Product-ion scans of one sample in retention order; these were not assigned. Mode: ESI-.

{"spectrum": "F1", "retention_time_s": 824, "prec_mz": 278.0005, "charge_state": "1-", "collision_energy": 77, "mz": [61.9887,76.0698,208.2294,237.7387], "rel_int": [999,871,904,926]}

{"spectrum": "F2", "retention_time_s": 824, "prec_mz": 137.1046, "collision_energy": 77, "mz": [59.9733,65.0770,69.9515,99.9258,137.1049], "rel_int": [128,144,150,300,999]}

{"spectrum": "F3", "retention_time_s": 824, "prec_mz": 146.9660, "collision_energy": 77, "mz": [61.9884], "rel_int": [999]}

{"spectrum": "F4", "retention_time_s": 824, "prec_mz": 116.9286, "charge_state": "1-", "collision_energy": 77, "mz": [73.0297,99.9259,116.9287], "rel_int": [144,363,999]}

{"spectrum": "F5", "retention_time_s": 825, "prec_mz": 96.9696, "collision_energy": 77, "mz": [78.9591,79.9576,96.9697], "rel_int": [999,163,272]}

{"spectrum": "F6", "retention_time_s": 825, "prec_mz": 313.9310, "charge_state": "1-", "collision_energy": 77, "mz": [61.3350,61.9883,139.0701,307.4662], "rel_int": [121,999,171,130]}

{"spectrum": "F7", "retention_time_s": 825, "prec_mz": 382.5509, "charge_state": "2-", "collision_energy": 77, "mz": [82.1844,98.6333,100.3574,126.3689,130.2738,134.0472,136.3359,136.4371,175.2981,233.1150], "rel_int": [778,732,848,699,742,999,706,710,698,728]}

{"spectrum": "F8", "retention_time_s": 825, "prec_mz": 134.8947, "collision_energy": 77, "mz": [55.0205,99.9257,134.8948], "rel_int": [15,110,999]}

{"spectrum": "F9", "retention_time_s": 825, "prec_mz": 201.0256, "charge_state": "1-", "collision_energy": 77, "mz": [53.7206,59.0139,61.1890,98.4867,157.0360], "rel_int": [44,999,47,43,61]}

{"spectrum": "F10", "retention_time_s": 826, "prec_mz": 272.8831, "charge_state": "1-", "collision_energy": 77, "mz": [58.7751,65.7248,71.2148,99.3130,99.9256,116.9286,138.8098,238.6291,272.8812], "rel_int": [66,60,63,59,334,999,59,61,82]}

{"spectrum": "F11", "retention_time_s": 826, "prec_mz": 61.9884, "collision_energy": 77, "mz": [45.9935,61.9884], "rel_int": [63,999]}

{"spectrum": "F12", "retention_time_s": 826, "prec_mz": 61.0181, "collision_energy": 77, "mz": [61.0181], "rel_int": [999]}

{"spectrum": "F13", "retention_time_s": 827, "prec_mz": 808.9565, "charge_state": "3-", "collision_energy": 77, "mz": [177.2674,181.5887,214.0735,270.7081,335.1730,392.5561,450.3660,493.4033,1901.1279], "rel_int": [443,384,999,442,420,467,414,474,526]}

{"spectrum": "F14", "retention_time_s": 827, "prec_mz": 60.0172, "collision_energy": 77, "mz": [60.0173], "rel_int": [999]}

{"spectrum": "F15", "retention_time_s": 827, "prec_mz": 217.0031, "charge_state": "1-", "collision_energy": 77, "mz": [59.0139,174.9924,217.0034], "rel_int": [999,312,133]}

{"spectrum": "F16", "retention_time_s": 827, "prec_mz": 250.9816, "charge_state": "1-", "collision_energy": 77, "mz": [53.1611,92.3396,111.9682], "rel_int": [772,999,728]}

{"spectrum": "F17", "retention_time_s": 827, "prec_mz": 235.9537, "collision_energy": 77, "mz": [59.0140,74.8772,90.9398,119.0351,222.8057], "rel_int": [999,640,584,528,595]}

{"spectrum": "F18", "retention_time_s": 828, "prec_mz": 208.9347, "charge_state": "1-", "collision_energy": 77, "mz": [59.0548,137.1709], "rel_int": [948,999]}

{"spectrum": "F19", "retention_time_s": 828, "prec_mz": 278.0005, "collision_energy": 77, "mz": [57.2931,58.1964,89.9743,273.0057], "rel_int": [781,761,796,999]}

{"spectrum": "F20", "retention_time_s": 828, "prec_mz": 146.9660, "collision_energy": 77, "mz": [45.9934,61.9884], "rel_int": [59,999]}

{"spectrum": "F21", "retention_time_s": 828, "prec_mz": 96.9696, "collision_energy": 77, "mz": [76.9700,78.9592,79.9576,96.9697], "rel_int": [49,999,111,319]}

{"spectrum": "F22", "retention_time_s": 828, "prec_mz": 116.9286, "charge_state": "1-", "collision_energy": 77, "mz": [73.0295,99.9258,116.9286], "rel_int": [160,397,999]}

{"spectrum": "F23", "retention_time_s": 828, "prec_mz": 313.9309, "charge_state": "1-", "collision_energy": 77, "mz": [61.9885,121.1502,174.1741,245.2071,248.7307], "rel_int": [999,155,177,162,170]}

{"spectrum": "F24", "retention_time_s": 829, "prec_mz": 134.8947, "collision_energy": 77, "mz": [42.0063,43.0600,53.9791,99.9257,130.1573,134.8948], "rel_int": [15,14,13,122,16,999]}

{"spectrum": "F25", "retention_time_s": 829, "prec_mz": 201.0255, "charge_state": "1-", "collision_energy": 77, "mz": [46.3079,59.0139,201.0255], "rel_int": [41,999,102]}

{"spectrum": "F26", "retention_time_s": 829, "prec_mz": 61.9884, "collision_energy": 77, "mz": [45.9935,61.9884], "rel_int": [63,999]}

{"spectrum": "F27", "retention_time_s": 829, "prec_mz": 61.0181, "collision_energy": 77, "mz": [41.0266,61.0181], "rel_int": [6,999]}

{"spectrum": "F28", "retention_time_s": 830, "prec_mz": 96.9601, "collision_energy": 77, "mz": [78.9591,79.9573,96.9604], "rel_int": [999,88,576]}

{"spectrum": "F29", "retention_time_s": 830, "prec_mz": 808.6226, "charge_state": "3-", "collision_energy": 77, "mz": [176.8721,214.0724,413.3530,700.1080,721.7371,1921.5524], "rel_int": [343,999,327,443,431,525]}

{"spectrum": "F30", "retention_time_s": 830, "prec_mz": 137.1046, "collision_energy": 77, "mz": [46.9532,94.9811,99.9260,137.1049], "rel_int": [97,160,215,999]}

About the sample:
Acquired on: Thermo Orbitrap Exploris 240
Sample: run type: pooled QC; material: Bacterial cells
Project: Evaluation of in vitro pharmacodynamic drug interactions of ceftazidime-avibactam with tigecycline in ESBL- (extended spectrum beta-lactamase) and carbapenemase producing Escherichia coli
